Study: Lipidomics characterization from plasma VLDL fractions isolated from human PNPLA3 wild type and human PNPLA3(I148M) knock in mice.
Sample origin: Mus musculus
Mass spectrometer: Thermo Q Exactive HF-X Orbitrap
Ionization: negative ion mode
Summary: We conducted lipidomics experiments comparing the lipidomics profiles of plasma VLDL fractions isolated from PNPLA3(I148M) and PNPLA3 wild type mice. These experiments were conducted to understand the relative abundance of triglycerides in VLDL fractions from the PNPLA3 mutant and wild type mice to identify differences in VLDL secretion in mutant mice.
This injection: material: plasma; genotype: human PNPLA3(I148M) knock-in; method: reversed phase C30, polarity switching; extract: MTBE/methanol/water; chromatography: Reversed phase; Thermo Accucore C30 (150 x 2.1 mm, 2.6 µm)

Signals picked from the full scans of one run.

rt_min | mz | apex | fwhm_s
18.56 | 262.9896 | 1.0e5 | 51
18.56 | 772.9584 | 1.0e5 | 16
18.56 | 344.0910 | 6.3e4 | 7
18.56 | 300.1313 | 5.3e4 | 6
18.58 | 285.9093 | 9.7e4 | 42
18.58 | 428.1016 | 6.0e4 | 11
18.59 | 414.1248 | 1.1e5 | 45
18.59 | 399.9600 | 8.3e4 | 18
18.59 | 525.4902 | 8.2e4 | 19
18.59 | 228.9810 | 5.6e4 | 7
18.61 | 374.9068 | 9.1e4 | 16
18.61 | 471.1465 | 5.4e4 | 7
18.62 | 230.0414 | 8.2e4 | 163
18.62 | 579.5730 | 7.0e4 | 10
18.62 | 506.8710 | 6.6e4 | 6
18.62 | 269.1401 | 6.3e4 | 6
18.63 | 550.8802 | 1.1e5 | 28
18.63 | 748.6109 | 1.0e5 | 5
18.63 | 656.8226 | 8.4e4 | 29
18.63 | 313.0466 | 8.2e4 | 19
18.63 | 248.8264 | 8.1e4 | 25
18.63 | 731.6229 | 7.5e4 | 9
18.63 | 371.1688 | 6.5e4 | 13
18.63 | 400.1086 | 6.0e4 | 17
18.65 | 248.8303 | 9.5e4 | 7
18.65 | 442.8946 | 5.8e4 | 4
18.65 | 208.0494 | 5.8e4 | 6
18.66 | 680.6210 | 1.6e5 | 7
18.66 | 239.9029 | 8.3e4 | 31
18.66 | 582.9090 | 8.2e4 | 13
18.66 | 642.8073 | 7.5e4 | 7
18.66 | 467.9483 | 6.2e4 | 11
18.66 | 328.9045 | 5.6e4 | 10
18.68 | 225.8970 | 8.3e4 | 25
18.68 | 337.9063 | 7.1e4 | 10
18.68 | 393.9435 | 6.1e4 | 17
18.69 | 249.0095 | 2.0e5 | 12
18.69 | 207.9309 | 9.6e4 | 30
18.71 | 624.8594 | 7.3e4 | 12
18.72 | 331.1129 | 9.2e4 | 20
